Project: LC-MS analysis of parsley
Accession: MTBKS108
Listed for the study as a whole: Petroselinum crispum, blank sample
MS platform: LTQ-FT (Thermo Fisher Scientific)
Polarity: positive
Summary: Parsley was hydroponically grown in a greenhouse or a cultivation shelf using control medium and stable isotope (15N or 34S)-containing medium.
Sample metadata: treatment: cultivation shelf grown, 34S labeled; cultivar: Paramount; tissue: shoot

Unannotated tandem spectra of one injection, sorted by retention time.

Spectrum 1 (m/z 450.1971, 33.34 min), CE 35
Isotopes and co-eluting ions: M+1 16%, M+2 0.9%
145.017 = 0.737
150.102 = 0.081
162.883 = 0.322
167.039 = 0.305
175.104 = 0.144
186.838 = 0.052
204.889 = 0.133
217.054 = 0.566
234.989 = 1.000
246.949 = 0.131
251.011 = 0.035
252.059 = 0.040
252.859 = 0.218
258.715 = 0.095
259.318 = 0.045
265.055 = 0.364
270.190 = 0.047
270.910 = 0.050
287.138 = 0.082
288.139 = 0.625
289.209 = 0.042
294.980 = 0.270
300.888 = 0.479
303.194 = 0.124
321.042 = 0.114
329.373 = 0.034
432.302 = 0.240
433.048 = 0.116

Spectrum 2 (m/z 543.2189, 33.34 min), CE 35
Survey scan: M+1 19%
188.015 = 0.518
205.010 = 1.000
474.113 = 0.050
510.199 = 0.033
524.180 = 0.053
525.284 = 0.033

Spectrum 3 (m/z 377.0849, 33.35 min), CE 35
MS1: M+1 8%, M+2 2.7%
215.091 = 0.064
244.068 = 0.073
333.175 = 1.000
358.299 = 0.030
359.235 = 0.073

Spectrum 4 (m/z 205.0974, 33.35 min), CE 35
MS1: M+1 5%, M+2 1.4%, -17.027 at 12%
188.006 = 1.000

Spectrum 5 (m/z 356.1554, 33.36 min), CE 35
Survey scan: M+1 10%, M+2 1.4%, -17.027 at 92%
213.156 = 0.030
231.084 = 0.420
249.143 = 0.055
265.778 = 0.035
281.169 = 0.030
302.953 = 0.456
314.782 = 0.065
320.143 = 0.176
320.924 = 0.842
338.149 = 0.349
338.945 = 1.000

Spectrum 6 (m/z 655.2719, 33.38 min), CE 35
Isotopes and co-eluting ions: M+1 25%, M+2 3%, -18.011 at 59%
188.008 = 0.382
205.050 = 1.000
379.331 = 0.042
397.175 = 0.200
415.114 = 0.121
637.026 = 0.064

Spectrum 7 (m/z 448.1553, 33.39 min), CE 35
145.028 = 0.091
162.921 = 0.101
167.012 = 0.273
204.982 = 0.056
217.057 = 0.204
234.937 = 0.301
247.012 = 0.050
258.780 = 0.083
271.034 = 0.063
287.081 = 0.519
288.156 = 1.000
295.006 = 0.048
301.012 = 0.166
303.162 = 0.359
319.242 = 0.034
321.170 = 0.220
415.454 = 0.035
432.479 = 0.097

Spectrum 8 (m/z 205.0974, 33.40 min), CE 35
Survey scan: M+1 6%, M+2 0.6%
188.023 = 1.000

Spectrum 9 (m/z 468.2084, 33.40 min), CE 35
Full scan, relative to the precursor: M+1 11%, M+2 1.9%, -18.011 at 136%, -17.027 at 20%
160.157 = 0.053
184.131 = 0.043
188.074 = 0.054
206.019 = 1.000
220.103 = 0.064
264.190 = 0.043
266.010 = 0.032
269.088 = 0.080
272.115 = 0.074
286.280 = 0.074
306.128 = 0.083
336.378 = 0.079
350.051 = 0.053
368.212 = 0.723
422.231 = 0.148
425.405 = 0.080
430.687 = 0.049
432.119 = 0.132
440.487 = 0.053
450.245 = 0.830
459.889 = 0.064

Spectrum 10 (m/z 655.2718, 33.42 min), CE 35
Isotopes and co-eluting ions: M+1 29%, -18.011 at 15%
188.089 = 0.359
205.098 = 1.000
379.038 = 0.071
397.136 = 0.167
415.152 = 0.167

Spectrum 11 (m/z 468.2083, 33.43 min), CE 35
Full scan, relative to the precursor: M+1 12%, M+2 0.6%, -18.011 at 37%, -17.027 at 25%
206.014 = 0.503
220.223 = 0.065
305.976 = 0.167
349.322 = 0.052
368.153 = 0.513
402.802 = 0.052
407.902 = 0.061
414.880 = 0.157
435.915 = 0.032
438.430 = 0.061
440.296 = 0.061
449.256 = 0.065
450.319 = 1.000
451.993 = 0.032

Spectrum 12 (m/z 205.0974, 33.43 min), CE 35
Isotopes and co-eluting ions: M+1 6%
188.009 = 1.000

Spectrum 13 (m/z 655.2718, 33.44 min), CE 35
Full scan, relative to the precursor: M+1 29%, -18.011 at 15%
187.992 = 0.388
189.081 = 0.082
205.025 = 1.000
206.087 = 0.188
379.316 = 0.035
397.093 = 0.170
398.056 = 0.060
414.984 = 0.166

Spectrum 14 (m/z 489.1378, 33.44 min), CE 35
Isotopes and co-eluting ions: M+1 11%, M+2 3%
149.055 = 0.059
445.198 = 1.000
471.404 = 0.054

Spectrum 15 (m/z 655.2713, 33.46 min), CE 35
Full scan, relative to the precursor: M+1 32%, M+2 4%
188.060 = 0.354
204.976 = 1.000
277.070 = 0.037
379.157 = 0.044
397.085 = 0.207
415.041 = 0.174

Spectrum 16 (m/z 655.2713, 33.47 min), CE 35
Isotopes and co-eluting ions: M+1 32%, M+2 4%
188.028 = 0.320
189.025 = 0.049
205.062 = 1.000
206.113 = 0.198
397.151 = 0.149
398.270 = 0.038
415.061 = 0.102
450.906 = 0.032

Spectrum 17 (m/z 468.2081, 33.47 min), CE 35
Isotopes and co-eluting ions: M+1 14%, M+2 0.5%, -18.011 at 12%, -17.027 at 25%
160.049 = 0.253
174.009 = 0.067
206.037 = 1.000
229.081 = 0.054
233.097 = 0.067
234.120 = 0.080
246.230 = 0.094
247.202 = 0.100
293.305 = 0.187
316.670 = 0.067
336.160 = 0.134
345.137 = 0.106
353.188 = 0.074
368.114 = 0.636
379.020 = 0.081
381.310 = 0.106
396.660 = 0.067
398.759 = 0.074
420.281 = 0.061
421.996 = 0.120
425.354 = 0.171
432.372 = 0.312
433.441 = 0.054
436.123 = 0.280
450.179 = 0.889
456.514 = 0.140

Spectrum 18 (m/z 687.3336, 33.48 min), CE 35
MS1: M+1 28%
205.101 = 0.597
213.214 = 0.033
240.902 = 0.038
258.885 = 0.183
267.148 = 0.061
277.173 = 0.059
285.130 = 0.103
294.995 = 1.000
303.019 = 0.282
311.388 = 0.031
315.152 = 0.033
320.751 = 0.045
339.087 = 0.077
465.250 = 0.059
482.695 = 0.346
483.314 = 0.057
505.190 = 0.069
507.341 = 0.037
540.199 = 0.036
541.209 = 0.055
567.567 = 0.037
572.334 = 0.033
573.519 = 0.052
612.347 = 0.035
641.167 = 0.031
668.446 = 0.136
669.287 = 0.253

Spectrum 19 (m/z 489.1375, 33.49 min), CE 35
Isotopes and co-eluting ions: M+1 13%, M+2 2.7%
445.179 = 1.000
470.332 = 0.033
471.290 = 0.097

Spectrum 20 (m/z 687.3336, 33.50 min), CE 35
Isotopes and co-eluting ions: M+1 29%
205.075 = 0.633
240.916 = 0.167
249.231 = 0.042
258.954 = 0.227
285.062 = 0.240
295.001 = 1.000
300.948 = 0.032
302.283 = 0.150
303.016 = 0.271
312.872 = 0.218
315.235 = 0.046
320.256 = 0.034
320.953 = 0.033
332.789 = 0.158
337.185 = 0.048
350.780 = 0.092
464.898 = 0.046
466.400 = 0.032
482.782 = 0.675
578.865 = 0.034
602.972 = 0.078
643.372 = 0.035
651.336 = 0.041
668.099 = 0.065
669.344 = 0.087

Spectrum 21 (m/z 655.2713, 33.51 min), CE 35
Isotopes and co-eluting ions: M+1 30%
188.098 = 0.319
189.195 = 0.031
204.999 = 1.000
206.031 = 0.066
249.004 = 0.031
379.278 = 0.046
397.069 = 0.219
415.041 = 0.229
432.871 = 0.036

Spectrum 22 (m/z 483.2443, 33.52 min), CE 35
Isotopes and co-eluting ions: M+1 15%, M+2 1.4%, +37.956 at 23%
188.186 = 0.086
204.988 = 0.086
259.995 = 0.068
285.247 = 0.165
302.029 = 0.128
303.172 = 1.000
321.050 = 0.189
385.336 = 0.062
405.030 = 0.086
423.974 = 0.068
436.486 = 0.056
439.478 = 0.126
441.431 = 0.218
447.330 = 0.123
458.302 = 0.044
465.157 = 0.173
473.851 = 0.098

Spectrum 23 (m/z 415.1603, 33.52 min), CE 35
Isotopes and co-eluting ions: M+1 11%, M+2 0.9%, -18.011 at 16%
127.127 = 0.037
149.136 = 0.119
151.036 = 0.044
167.019 = 0.428
189.043 = 0.067
191.066 = 0.047
203.192 = 0.037
217.107 = 0.037
221.165 = 0.049
241.191 = 0.035
257.172 = 0.089
276.956 = 0.102
289.148 = 0.130
324.849 = 0.048
329.107 = 0.051
333.263 = 0.044
335.938 = 0.031
349.315 = 0.079
350.210 = 0.062
351.293 = 0.082
353.102 = 0.047
369.053 = 0.156
370.340 = 0.048
379.253 = 0.214
387.346 = 0.111
397.199 = 1.000
406.340 = 0.081

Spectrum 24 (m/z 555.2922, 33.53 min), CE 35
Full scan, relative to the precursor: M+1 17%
188.050 = 0.447
205.068 = 1.000

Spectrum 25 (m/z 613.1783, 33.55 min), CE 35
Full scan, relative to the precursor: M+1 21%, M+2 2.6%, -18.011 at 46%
475.213 = 0.064
559.288 = 0.087
577.266 = 0.515
595.266 = 1.000

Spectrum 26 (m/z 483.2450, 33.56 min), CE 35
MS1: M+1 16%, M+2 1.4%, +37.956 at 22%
183.074 = 0.052
290.278 = 0.052
303.178 = 1.000
309.074 = 0.098
354.128 = 0.082
401.369 = 0.067
409.743 = 0.042
419.770 = 0.083
441.703 = 0.129
454.429 = 0.087
465.304 = 0.358
474.918 = 0.139

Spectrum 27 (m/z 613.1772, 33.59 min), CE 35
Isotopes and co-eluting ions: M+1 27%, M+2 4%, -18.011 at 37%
475.149 = 0.066
559.289 = 0.081
577.239 = 0.537
595.150 = 1.000

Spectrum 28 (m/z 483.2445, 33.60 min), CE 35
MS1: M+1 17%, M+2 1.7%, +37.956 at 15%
224.150 = 0.129
253.238 = 0.107
288.316 = 0.044
303.233 = 1.000
350.966 = 0.065
355.366 = 0.070
380.942 = 0.070
405.130 = 0.049
439.198 = 0.038
441.780 = 0.422
451.086 = 0.065
455.367 = 0.065
461.725 = 0.065
465.363 = 0.258
466.393 = 0.060
467.959 = 0.065

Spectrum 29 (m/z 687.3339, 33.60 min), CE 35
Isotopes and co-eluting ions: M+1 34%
205.090 = 0.570
249.184 = 0.049
258.848 = 0.227
267.257 = 0.036
285.126 = 0.131
295.059 = 1.000
302.778 = 0.384
312.707 = 0.180
315.159 = 0.036
320.798 = 0.044
332.919 = 0.210
350.773 = 0.203
464.141 = 0.039
464.895 = 0.121
482.724 = 0.520
555.239 = 0.056
669.425 = 0.030

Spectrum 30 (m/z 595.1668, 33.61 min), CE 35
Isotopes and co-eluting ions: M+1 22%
271.062 = 0.379
409.263 = 0.043
427.200 = 0.039
457.184 = 0.417
475.146 = 0.156
481.330 = 0.057
499.216 = 0.066
511.272 = 0.130
523.274 = 0.083
529.257 = 0.161
541.175 = 0.101
559.220 = 0.256
577.176 = 1.000

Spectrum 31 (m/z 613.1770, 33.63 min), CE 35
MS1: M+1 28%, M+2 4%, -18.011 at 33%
457.272 = 0.032
475.185 = 0.090
559.248 = 0.097
577.168 = 0.604
595.177 = 1.000

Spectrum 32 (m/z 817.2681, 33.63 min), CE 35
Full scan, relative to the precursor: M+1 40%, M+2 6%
457.143 = 0.072
475.230 = 0.114
493.196 = 0.038
559.279 = 0.130
577.284 = 0.575
595.255 = 1.000
612.455 = 0.070
613.139 = 0.809

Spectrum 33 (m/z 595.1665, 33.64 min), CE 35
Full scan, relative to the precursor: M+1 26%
271.120 = 0.242
409.207 = 0.044
427.248 = 0.042
457.214 = 0.420
475.267 = 0.141
481.275 = 0.069
499.185 = 0.066
511.263 = 0.132
523.203 = 0.063
529.243 = 0.135
541.235 = 0.092
559.201 = 0.260
577.174 = 1.000

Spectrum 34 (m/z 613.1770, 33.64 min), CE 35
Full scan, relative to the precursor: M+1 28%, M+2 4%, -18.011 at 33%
348.106 = 0.112
390.228 = 0.141
408.117 = 0.070
414.944 = 0.044
423.365 = 0.042
429.877 = 0.030
436.950 = 0.043
476.398 = 0.054
535.548 = 0.032
542.331 = 0.110
554.421 = 0.036
559.233 = 0.118
560.264 = 0.106
570.549 = 0.030
578.291 = 0.607
595.161 = 0.428
596.174 = 1.000

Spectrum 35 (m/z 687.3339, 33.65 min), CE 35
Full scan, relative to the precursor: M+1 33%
205.120 = 0.301
241.137 = 0.078
249.196 = 0.034
258.932 = 0.176
277.077 = 0.079
285.053 = 0.153
294.941 = 1.000
302.704 = 0.460
312.868 = 0.169
320.813 = 0.041
332.939 = 0.134
337.136 = 0.044
350.015 = 0.034
350.773 = 0.153
464.866 = 0.063
482.781 = 0.530
669.297 = 0.076
670.569 = 0.035
676.453 = 0.037

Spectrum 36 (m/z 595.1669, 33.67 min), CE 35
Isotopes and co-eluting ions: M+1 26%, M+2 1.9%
271.218 = 0.201
409.248 = 0.039
427.265 = 0.040
457.196 = 0.430
475.250 = 0.144
481.283 = 0.066
499.345 = 0.068
511.258 = 0.143
523.255 = 0.069
529.250 = 0.146
541.204 = 0.095
559.204 = 0.269
577.174 = 1.000

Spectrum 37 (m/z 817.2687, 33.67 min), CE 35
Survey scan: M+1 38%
457.157 = 0.057
475.152 = 0.090
541.166 = 0.031
559.261 = 0.117
577.288 = 0.630
595.250 = 1.000
612.981 = 0.778

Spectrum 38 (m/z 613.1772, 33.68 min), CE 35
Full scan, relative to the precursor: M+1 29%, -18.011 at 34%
205.118 = 0.068
262.281 = 0.030
408.226 = 0.047
451.218 = 0.043
476.095 = 0.041
491.243 = 0.032
560.126 = 0.030
578.155 = 0.563
591.844 = 0.083
595.227 = 0.168
596.166 = 1.000
597.491 = 0.037

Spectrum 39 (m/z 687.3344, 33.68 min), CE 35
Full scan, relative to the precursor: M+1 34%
205.056 = 0.367
258.973 = 0.134
267.159 = 0.035
285.156 = 0.077
295.022 = 1.000
302.847 = 0.540
312.742 = 0.133
315.147 = 0.032
332.746 = 0.230
337.244 = 0.038
465.083 = 0.042
482.893 = 0.413
517.046 = 0.032
555.327 = 0.031
669.247 = 0.081
670.308 = 0.048
677.775 = 0.055

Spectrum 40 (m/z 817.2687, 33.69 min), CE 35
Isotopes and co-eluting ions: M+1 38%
457.165 = 0.044
475.205 = 0.098
492.968 = 0.038
559.296 = 0.086
577.198 = 0.477
578.233 = 0.050
595.206 = 1.000
596.258 = 0.090
612.979 = 0.945
614.035 = 0.079

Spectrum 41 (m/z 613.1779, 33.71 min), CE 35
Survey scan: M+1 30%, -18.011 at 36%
309.285 = 0.038
348.001 = 0.081
372.308 = 0.041
387.367 = 0.045
390.228 = 0.089
395.252 = 0.058
397.125 = 0.038
408.152 = 0.076
437.390 = 0.048
446.233 = 0.045
458.525 = 0.101
475.464 = 0.032
476.365 = 0.140
485.494 = 0.058
498.595 = 0.035
515.361 = 0.041
535.414 = 0.032
542.346 = 0.078
548.783 = 0.045
551.194 = 0.041
560.397 = 0.118
577.335 = 0.179
578.296 = 0.589
595.180 = 0.216
596.248 = 1.000
597.796 = 0.088

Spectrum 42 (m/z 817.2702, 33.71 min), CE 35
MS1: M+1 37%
457.190 = 0.058
475.132 = 0.102
492.980 = 0.033
559.230 = 0.131
577.254 = 0.500
595.200 = 1.000
613.005 = 0.796

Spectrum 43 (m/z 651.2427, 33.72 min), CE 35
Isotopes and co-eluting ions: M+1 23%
188.012 = 0.365
205.066 = 1.000
489.266 = 0.062
531.192 = 0.035
615.211 = 0.051
633.215 = 0.286

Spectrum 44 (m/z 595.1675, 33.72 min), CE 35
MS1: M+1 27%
271.104 = 0.143
272.119 = 0.065
457.266 = 0.224
458.276 = 0.320
475.171 = 0.081
476.235 = 0.123
482.294 = 0.047
500.287 = 0.060
511.193 = 0.033
512.233 = 0.133
524.326 = 0.066
529.178 = 0.072
530.207 = 0.131
541.225 = 0.040
542.264 = 0.102
559.183 = 0.107
560.307 = 0.273
577.209 = 0.508
578.191 = 1.000

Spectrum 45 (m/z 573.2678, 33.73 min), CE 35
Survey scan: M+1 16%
188.021 = 0.604
205.001 = 1.000
206.164 = 0.036
369.325 = 0.043
554.916 = 0.034

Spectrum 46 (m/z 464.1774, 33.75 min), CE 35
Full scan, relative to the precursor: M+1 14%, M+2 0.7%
144.862 = 0.056
162.928 = 0.187
234.930 = 0.031
270.926 = 0.088
302.216 = 0.105
302.891 = 0.084
317.120 = 0.112
320.398 = 0.365
321.051 = 1.000
333.217 = 0.171
338.882 = 0.872
356.211 = 0.041
446.484 = 0.039

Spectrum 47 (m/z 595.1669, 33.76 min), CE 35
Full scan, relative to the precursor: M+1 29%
271.061 = 0.102
272.199 = 0.032
457.146 = 0.195
458.163 = 0.358
475.242 = 0.072
476.203 = 0.129
482.290 = 0.055
500.250 = 0.057
511.397 = 0.053
512.306 = 0.107
524.324 = 0.077
529.215 = 0.053
530.244 = 0.148
542.288 = 0.094
559.241 = 0.105
560.210 = 0.290
577.280 = 0.502
578.211 = 1.000

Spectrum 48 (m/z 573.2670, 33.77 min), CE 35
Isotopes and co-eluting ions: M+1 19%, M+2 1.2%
188.073 = 0.379
205.085 = 1.000
369.071 = 0.042
536.960 = 0.031

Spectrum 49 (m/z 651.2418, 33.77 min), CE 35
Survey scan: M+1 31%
188.030 = 0.544
189.105 = 0.179
205.013 = 1.000
206.047 = 0.377
449.280 = 0.100
489.287 = 0.034
490.321 = 0.067
616.454 = 0.044
633.737 = 0.061
634.377 = 0.211

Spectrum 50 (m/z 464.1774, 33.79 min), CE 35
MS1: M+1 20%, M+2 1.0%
144.934 = 0.053
162.819 = 0.152
302.237 = 0.036
302.953 = 0.054
320.867 = 1.000
333.291 = 0.086
338.904 = 0.838
436.421 = 0.048
446.217 = 0.041
446.846 = 0.080

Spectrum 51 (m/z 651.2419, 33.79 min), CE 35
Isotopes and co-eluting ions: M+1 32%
188.065 = 0.368
205.016 = 1.000
489.251 = 0.056
531.125 = 0.031
615.283 = 0.052
632.660 = 0.032
633.338 = 0.185
